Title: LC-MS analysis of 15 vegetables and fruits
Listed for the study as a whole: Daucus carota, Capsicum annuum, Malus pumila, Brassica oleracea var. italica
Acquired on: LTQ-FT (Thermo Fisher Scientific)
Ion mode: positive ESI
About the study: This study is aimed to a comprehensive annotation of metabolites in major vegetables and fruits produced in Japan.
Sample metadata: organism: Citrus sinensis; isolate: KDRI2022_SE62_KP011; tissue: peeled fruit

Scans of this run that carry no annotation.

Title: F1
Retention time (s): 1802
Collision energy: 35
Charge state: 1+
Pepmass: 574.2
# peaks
298.2: 28, 412.2: 999, 413.2: 197, 556.2: 40

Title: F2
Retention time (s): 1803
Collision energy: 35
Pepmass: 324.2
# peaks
212.1: 30, 268.1: 999, 306.1: 25

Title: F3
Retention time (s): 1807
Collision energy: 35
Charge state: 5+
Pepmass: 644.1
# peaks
438.3: 38, 476.8: 72, 482.7: 408, 483.5: 49, 494.0: 57, 548.2: 126, 553.3: 42, 572.8: 37, 581.8: 321, 582.4: 156,
585.2: 69, 591.3: 999, 617.9: 52, 623.6: 110, 631.5: 110, 670.5: 39, 675.1: 177, 676.1: 77, 679.7: 118, 685.7: 125,
704.6: 47, 707.7: 49, 714.6: 107, 723.5: 370, 724.1: 321, 739.8: 53, 740.7: 37, 765.2: 38, 779.1: 69, 800.4: 46,
821.4: 38, 822.0: 55, 824.0: 53, 886.3: 629, 887.2: 103, 978.3: 50

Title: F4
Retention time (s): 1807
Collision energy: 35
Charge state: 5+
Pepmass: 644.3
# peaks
477.0: 85, 482.9: 436, 493.8: 74, 548.1: 150, 548.9: 44, 553.3: 70, 573.0: 48, 581.9: 350, 582.6: 150, 585.3: 80,
591.3: 999, 592.3: 100, 596.3: 41, 623.5: 107, 624.3: 41, 631.6: 93, 675.2: 135, 676.2: 85, 679.8: 207, 685.8: 145,
704.8: 86, 712.2: 48, 714.7: 133, 723.7: 522, 724.6: 136, 757.0: 46, 776.5: 43, 779.2: 56, 788.2: 42, 821.4: 51,
822.0: 52, 886.2: 501, 887.1: 99, 887.8: 36, 969.4: 47, 978.4: 61

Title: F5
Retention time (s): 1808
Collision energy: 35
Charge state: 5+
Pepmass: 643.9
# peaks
438.4: 46, 476.8: 36, 482.9: 405, 493.9: 58, 548.0: 74, 548.6: 139, 573.0: 39, 581.9: 280, 582.6: 108, 585.2: 41,
591.3: 999, 618.2: 43, 621.7: 35, 623.6: 47, 624.4: 29, 631.8: 116, 675.2: 187, 676.2: 49, 679.8: 130, 685.6: 181,
704.5: 45, 712.3: 28, 714.7: 99, 723.7: 555, 724.6: 57, 740.1: 53, 744.6: 30, 779.1: 37, 788.0: 46, 821.8: 45,
824.0: 57, 886.0: 346, 886.7: 228, 969.2: 29, 978.1: 59, 1027.6: 36

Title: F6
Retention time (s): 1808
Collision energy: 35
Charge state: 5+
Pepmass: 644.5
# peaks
438.5: 65, 476.8: 34, 482.9: 345, 494.0: 72, 519.5: 33, 548.1: 128, 553.5: 43, 573.1: 35, 582.0: 301, 583.1: 62,
585.3: 49, 591.4: 999, 617.9: 53, 623.1: 74, 623.9: 60, 631.7: 155, 675.2: 109, 676.1: 86, 679.7: 133, 680.7: 41,
685.8: 165, 698.9: 32, 705.0: 42, 714.6: 113, 723.7: 492, 724.6: 93, 740.5: 33, 744.5: 37, 757.1: 32, 776.8: 32,
779.0: 58, 788.3: 32, 818.3: 41, 821.8: 40, 886.2: 483, 887.2: 167

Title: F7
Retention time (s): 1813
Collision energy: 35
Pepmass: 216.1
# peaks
125.9: 316, 198.0: 999

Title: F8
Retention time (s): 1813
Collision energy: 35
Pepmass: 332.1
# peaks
185.1: 34, 211.1: 999, 213.0: 307, 255.2: 23, 286.2: 44, 287.2: 25, 305.5: 26, 314.1: 420

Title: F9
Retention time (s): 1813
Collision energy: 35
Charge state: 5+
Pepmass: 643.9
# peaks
438.3: 47, 441.6: 39, 470.7: 51, 476.8: 119, 482.8: 428, 494.0: 115, 548.1: 227, 573.2: 50, 582.0: 288, 585.5: 78,
591.3: 999, 591.9: 175, 615.4: 39, 618.2: 54, 621.6: 40, 625.1: 51, 626.3: 81, 631.5: 180, 675.1: 107, 676.0: 46,
679.6: 136, 685.7: 89, 715.1: 59, 723.6: 547, 724.8: 69, 739.8: 76, 740.6: 65, 761.5: 40, 779.6: 49, 818.3: 52,
821.9: 52, 823.9: 63, 869.7: 69, 886.3: 628, 887.2: 123, 978.2: 70

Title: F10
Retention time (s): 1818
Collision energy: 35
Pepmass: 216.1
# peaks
125.9: 323, 198.0: 999

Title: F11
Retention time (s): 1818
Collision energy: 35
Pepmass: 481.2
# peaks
277.1: 45, 284.2: 33, 319.2: 999

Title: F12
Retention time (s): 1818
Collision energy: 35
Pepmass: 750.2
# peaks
281.1: 117, 319.3: 165, 354.2: 106, 364.1: 144, 377.1: 104, 417.2: 92, 425.4: 71, 427.4: 84, 435.5: 79, 444.2: 76,
466.9: 129, 470.2: 167, 508.6: 73, 520.4: 118, 524.1: 74, 531.1: 123, 538.4: 93, 540.2: 215, 555.3: 162, 556.0: 72,
569.2: 148, 588.1: 345, 619.1: 86, 621.0: 83, 649.2: 89, 652.1: 84, 654.4: 86, 688.8: 474, 690.1: 162, 704.1: 140,
713.0: 84, 713.9: 311, 716.4: 168, 725.6: 200, 732.4: 999, 739.3: 99

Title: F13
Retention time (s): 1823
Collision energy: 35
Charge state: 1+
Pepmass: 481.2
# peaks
277.2: 54, 284.0: 28, 319.2: 999

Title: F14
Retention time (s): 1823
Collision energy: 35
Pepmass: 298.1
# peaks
119.0: 127, 136.1: 36, 147.0: 21, 162.9: 68, 252.1: 78, 280.1: 999, 281.0: 819, 288.9: 59

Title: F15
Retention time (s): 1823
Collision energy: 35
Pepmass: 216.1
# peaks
125.9: 308, 198.1: 999

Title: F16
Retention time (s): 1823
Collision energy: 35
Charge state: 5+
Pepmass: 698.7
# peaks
308.8: 486, 420.1: 25, 519.4: 27, 616.4: 424, 617.5: 83, 665.2: 22, 681.5: 27, 686.0: 164, 715.1: 78, 716.0: 34,
719.6: 43, 739.4: 62, 805.9: 145, 824.0: 43, 825.1: 22, 835.6: 87, 856.4: 25, 863.1: 25, 868.8: 108, 892.2: 48,
893.9: 23, 895.3: 37, 908.2: 201, 909.1: 33, 910.6: 24, 914.2: 157, 920.1: 811, 926.3: 229, 929.2: 29, 941.1: 164,
943.6: 30, 947.2: 134, 953.1: 999, 959.0: 420, 959.7: 83, 1008.6: 67

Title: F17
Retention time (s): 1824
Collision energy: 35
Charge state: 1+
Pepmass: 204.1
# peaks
59.9: 31, 83.8: 36, 84.9: 46, 95.8: 208, 96.9: 38, 109.9: 22, 113.9: 660, 125.9: 467, 126.9: 62, 137.9: 286,
143.9: 324, 145.0: 95, 149.9: 108, 156.0: 210, 162.1: 48, 163.0: 123, 167.9: 999, 176.1: 27, 186.0: 505

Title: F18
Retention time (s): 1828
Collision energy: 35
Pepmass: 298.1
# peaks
118.9: 71, 136.0: 44, 162.9: 60, 234.1: 36, 244.6: 22, 252.1: 58, 280.1: 740, 280.9: 999, 288.9: 45

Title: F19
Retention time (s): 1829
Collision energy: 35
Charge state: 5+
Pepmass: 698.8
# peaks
308.7: 487, 309.4: 87, 420.2: 41, 519.3: 50, 616.5: 342, 617.5: 58, 666.9: 52, 675.9: 38, 681.2: 56, 685.7: 135,
715.1: 103, 716.2: 32, 719.4: 42, 739.7: 90, 743.9: 45, 823.2: 96, 823.9: 32, 835.6: 33, 836.2: 74, 838.4: 49,
868.9: 91, 889.4: 67, 893.5: 106, 907.7: 63, 908.3: 40, 914.1: 140, 917.3: 78, 920.1: 531, 926.1: 130, 941.0: 65,
947.0: 206, 953.2: 999, 959.0: 458, 959.6: 51, 1111.6: 33, 1280.9: 30

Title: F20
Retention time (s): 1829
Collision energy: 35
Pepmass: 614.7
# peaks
250.0: 141, 254.2: 150, 272.2: 270, 289.2: 121, 290.1: 558, 302.4: 147, 305.2: 144, 306.4: 144, 307.3: 526, 308.2: 555,
309.2: 564, 334.0: 339, 335.0: 814, 339.2: 274, 341.1: 208, 378.1: 863, 395.1: 119, 410.3: 129, 451.6: 452, 452.6: 269,
453.2: 344, 465.4: 209, 485.2: 567, 496.1: 693, 523.5: 167, 533.0: 120, 570.3: 378, 571.6: 232, 578.2: 145, 579.1: 168,
579.8: 258, 596.2: 999, 597.3: 713, 601.3: 192, 606.4: 394, 607.3: 140

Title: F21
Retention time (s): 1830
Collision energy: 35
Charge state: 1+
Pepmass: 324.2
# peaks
212.1: 28, 268.2: 999, 306.0: 23

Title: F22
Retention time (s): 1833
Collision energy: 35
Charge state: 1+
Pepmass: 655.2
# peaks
282.1: 29, 303.2: 492, 313.2: 26, 345.2: 250, 346.2: 118, 347.8: 40, 363.1: 176, 364.2: 80, 375.2: 999, 417.2: 23,
474.1: 77, 475.5: 25, 492.2: 293, 493.3: 190, 495.8: 37, 507.4: 45, 508.3: 34, 522.3: 21, 525.3: 75, 526.5: 33,
551.9: 23, 577.2: 20, 580.4: 41, 610.6: 34, 620.6: 45, 624.6: 25, 636.2: 42, 637.3: 30, 642.9: 32

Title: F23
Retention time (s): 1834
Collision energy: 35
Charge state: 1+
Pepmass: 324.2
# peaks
212.0: 34, 268.1: 999, 306.1: 24

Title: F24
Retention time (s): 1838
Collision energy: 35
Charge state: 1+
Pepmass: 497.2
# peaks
148.0: 104, 160.0: 891, 172.0: 119, 184.1: 116, 186.1: 44, 190.1: 216, 191.1: 624, 200.1: 28, 201.3: 25, 202.1: 73,
214.1: 103, 226.1: 80, 233.0: 28, 238.0: 96, 250.1: 31, 256.0: 148, 268.1: 53, 274.2: 44, 286.2: 61, 299.2: 26,
322.3: 43, 353.1: 140, 374.2: 27, 386.2: 30, 404.2: 38, 417.7: 27, 418.3: 156, 430.2: 78, 435.2: 999, 436.2: 238,
437.2: 51, 448.2: 77, 454.2: 178, 466.2: 74, 478.6: 46, 479.3: 184

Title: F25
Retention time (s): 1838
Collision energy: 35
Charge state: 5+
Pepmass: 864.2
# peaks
616.4: 999, 617.4: 238, 754.1: 148, 768.5: 191, 798.3: 264, 805.4: 440, 834.0: 206, 835.5: 209, 837.7: 604, 839.9: 176,
849.7: 157, 853.3: 409, 882.2: 183, 892.3: 258, 901.3: 174, 912.9: 204, 914.4: 229, 917.2: 644, 919.1: 282, 922.0: 390,
926.2: 572, 930.1: 150, 947.8: 166, 953.9: 315, 960.5: 213, 970.8: 152, 1017.2: 245, 1021.6: 403, 1062.0: 149, 1073.9: 177,
1097.5: 267, 1182.2: 151, 1201.3: 257, 1228.6: 440, 1234.8: 345, 1302.4: 158

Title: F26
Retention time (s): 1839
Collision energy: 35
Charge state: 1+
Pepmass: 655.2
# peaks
303.1: 273, 345.3: 116, 346.1: 24, 363.1: 67, 364.1: 24, 375.2: 999, 418.5: 38, 420.1: 37, 457.3: 23, 474.9: 60,
492.2: 142, 493.3: 186, 534.4: 22, 545.0: 21, 545.7: 25, 553.1: 29, 607.6: 23, 636.3: 31, 637.3: 110, 639.0: 31,
641.6: 25

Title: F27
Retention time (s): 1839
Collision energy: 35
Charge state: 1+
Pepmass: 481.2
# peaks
277.2: 51, 284.1: 24, 319.2: 999

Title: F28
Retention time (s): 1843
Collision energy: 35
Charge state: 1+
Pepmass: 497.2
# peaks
144.0: 31, 148.0: 122, 160.0: 720, 172.1: 102, 183.9: 117, 186.0: 42, 190.0: 236, 191.1: 572, 198.1: 22, 200.0: 37,
202.0: 115, 214.1: 143, 226.1: 94, 238.0: 122, 247.1: 25, 250.0: 38, 256.0: 110, 268.2: 55, 274.0: 42, 286.1: 56,
322.2: 56, 350.2: 38, 353.2: 128, 386.2: 32, 395.2: 23, 404.3: 56, 412.2: 33, 418.3: 170, 430.2: 31, 435.2: 999,
436.3: 193, 437.3: 50, 448.2: 86, 454.3: 179, 466.2: 51, 479.2: 140

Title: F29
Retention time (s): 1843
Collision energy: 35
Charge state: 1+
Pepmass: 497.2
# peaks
148.0: 83, 160.0: 748, 161.1: 256, 172.0: 102, 184.1: 140, 185.0: 50, 190.1: 224, 191.0: 543, 192.1: 244, 202.0: 110,
203.1: 60, 214.0: 188, 215.1: 97, 226.0: 84, 227.1: 55, 238.1: 131, 239.3: 63, 250.1: 46, 256.1: 160, 257.1: 96,
268.1: 47, 274.1: 54, 286.0: 75, 287.1: 48, 353.2: 102, 354.3: 83, 418.2: 94, 419.2: 138, 435.2: 440, 436.3: 999,
437.2: 215, 448.1: 46, 454.2: 97, 455.2: 159, 479.4: 74, 480.4: 174

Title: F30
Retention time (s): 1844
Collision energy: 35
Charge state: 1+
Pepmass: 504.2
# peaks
203.1: 186, 221.0: 999, 225.1: 45, 238.5: 46, 240.2: 89, 242.1: 64, 270.0: 75, 286.0: 49, 299.3: 72, 305.4: 61,
309.5: 226, 310.3: 126, 341.3: 127, 342.3: 263, 355.0: 77, 370.9: 77, 371.5: 127, 382.4: 220, 383.1: 736, 385.1: 194,
390.3: 67, 414.2: 51, 423.4: 63, 429.4: 61, 433.9: 51, 442.3: 218, 457.2: 127, 460.1: 68, 465.9: 92, 475.9: 95,
486.2: 350, 487.1: 41, 493.7: 163, 495.2: 128, 496.0: 299, 497.3: 126

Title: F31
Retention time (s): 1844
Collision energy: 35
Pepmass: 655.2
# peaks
221.9: 26, 303.2: 317, 327.1: 39, 345.3: 40, 346.3: 31, 349.1: 24, 375.3: 999, 429.2: 24, 439.3: 31, 492.2: 64,
493.1: 67, 563.5: 29, 606.4: 23, 609.2: 27, 609.8: 20, 611.2: 25, 637.1: 121, 637.9: 34

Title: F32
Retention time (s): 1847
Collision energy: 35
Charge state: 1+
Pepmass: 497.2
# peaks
143.9: 39, 144.9: 20, 148.0: 82, 159.9: 727, 172.1: 109, 184.0: 93, 185.9: 45, 190.0: 206, 191.1: 509, 200.1: 40,
202.0: 117, 214.1: 167, 226.0: 85, 238.2: 116, 242.1: 32, 250.1: 40, 256.1: 124, 268.2: 47, 274.1: 51, 286.2: 45,
322.2: 63, 350.3: 32, 353.1: 146, 386.3: 26, 404.2: 37, 412.2: 24, 418.2: 173, 430.3: 42, 435.3: 999, 436.2: 194,
437.2: 46, 448.2: 104, 454.3: 158, 461.2: 21, 466.2: 66, 479.3: 124

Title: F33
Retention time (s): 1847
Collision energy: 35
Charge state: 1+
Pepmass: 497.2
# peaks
148.0: 119, 160.0: 968, 161.1: 238, 171.9: 177, 184.0: 115, 186.0: 60, 190.1: 273, 191.0: 697, 192.0: 151, 202.0: 134,
214.1: 166, 215.1: 60, 226.2: 83, 238.1: 129, 239.1: 64, 250.1: 76, 256.1: 152, 257.1: 68, 268.2: 71, 269.2: 57,
274.2: 58, 286.0: 76, 353.2: 117, 354.2: 75, 418.2: 138, 419.3: 147, 435.2: 999, 436.2: 921, 437.2: 244, 448.3: 88,
449.3: 56, 454.2: 158, 455.2: 75, 466.2: 63, 479.3: 142, 480.3: 144

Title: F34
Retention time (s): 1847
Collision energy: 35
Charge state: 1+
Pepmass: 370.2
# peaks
128.9: 60, 145.1: 33, 146.9: 54, 162.9: 38, 166.2: 31, 173.1: 32, 177.0: 118, 207.1: 36, 208.1: 39, 221.1: 101,
225.3: 69, 236.5: 33, 245.1: 69, 246.9: 38, 268.2: 31, 272.1: 37, 279.9: 90, 287.9: 44, 288.8: 46, 290.2: 57,
307.1: 999, 309.0: 56, 324.3: 68, 325.1: 48, 326.3: 39, 328.1: 50, 331.9: 106, 334.8: 143, 342.0: 37, 346.9: 53,
352.1: 733, 352.9: 927, 354.7: 58, 357.5: 51, 360.9: 214, 361.7: 51

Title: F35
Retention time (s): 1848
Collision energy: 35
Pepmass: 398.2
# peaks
144.9: 22, 153.1: 31, 163.2: 73, 222.1: 32, 235.1: 36, 236.2: 165, 266.0: 65, 270.9: 34, 288.9: 52, 290.5: 27,
291.2: 22, 307.0: 999, 308.6: 32, 316.1: 28, 318.8: 67, 323.4: 81, 332.4: 30, 335.2: 24, 344.2: 22, 352.6: 60,
354.3: 71, 362.3: 54, 363.4: 27, 365.8: 88, 366.7: 28, 372.8: 78, 375.0: 22, 380.1: 365, 382.4: 42, 386.0: 80

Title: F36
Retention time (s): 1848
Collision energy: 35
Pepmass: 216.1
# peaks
126.0: 301, 198.1: 999

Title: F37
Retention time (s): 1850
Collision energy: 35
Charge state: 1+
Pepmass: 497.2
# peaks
148.1: 86, 160.1: 706, 161.0: 305, 171.9: 141, 173.1: 64, 184.0: 96, 185.1: 54, 190.0: 203, 191.1: 607, 192.0: 240,
202.1: 82, 203.1: 66, 214.0: 166, 215.0: 131, 226.1: 81, 227.1: 70, 238.1: 81, 239.1: 83, 256.1: 157, 257.2: 98,
268.1: 65, 286.1: 58, 353.2: 110, 354.3: 117, 405.2: 53, 418.3: 155, 419.3: 123, 431.3: 52, 435.3: 684, 436.2: 999,
437.2: 222, 454.2: 138, 455.2: 123, 467.3: 79, 479.2: 80, 480.2: 127

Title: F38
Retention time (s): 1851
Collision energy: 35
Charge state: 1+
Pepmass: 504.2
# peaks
147.2: 49, 159.8: 49, 187.9: 34, 202.6: 53, 203.2: 183, 213.1: 69, 221.1: 834, 243.3: 51, 255.2: 36, 309.0: 41,
313.1: 43, 323.3: 48, 327.2: 55, 339.5: 35, 342.0: 334, 350.2: 38, 372.1: 47, 383.1: 999, 385.2: 70, 399.4: 44,
411.7: 47, 413.5: 66, 424.9: 47, 428.2: 75, 457.1: 76, 459.3: 65, 461.7: 151, 466.4: 57, 475.7: 42, 485.1: 175,
486.5: 230, 487.2: 176, 491.4: 144, 494.6: 103, 495.7: 248, 496.5: 66

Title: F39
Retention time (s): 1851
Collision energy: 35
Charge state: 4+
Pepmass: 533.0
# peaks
489.9: 33, 503.1: 72, 507.5: 31, 510.1: 143, 514.4: 98, 623.7: 20, 632.9: 23, 646.2: 46, 646.8: 515, 652.7: 733,
679.8: 108, 685.7: 999

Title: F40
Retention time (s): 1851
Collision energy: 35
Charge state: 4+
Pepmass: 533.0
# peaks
331.9: 30, 371.4: 25, 444.2: 22, 471.1: 21, 489.4: 23, 507.5: 84, 509.7: 83, 510.4: 38, 511.2: 34, 513.7: 50,
514.5: 62, 515.2: 59, 516.4: 41, 581.7: 37, 591.2: 28, 632.7: 21, 637.6: 22, 646.5: 519, 652.6: 862, 671.1: 22,
672.1: 29, 679.8: 73, 685.6: 999
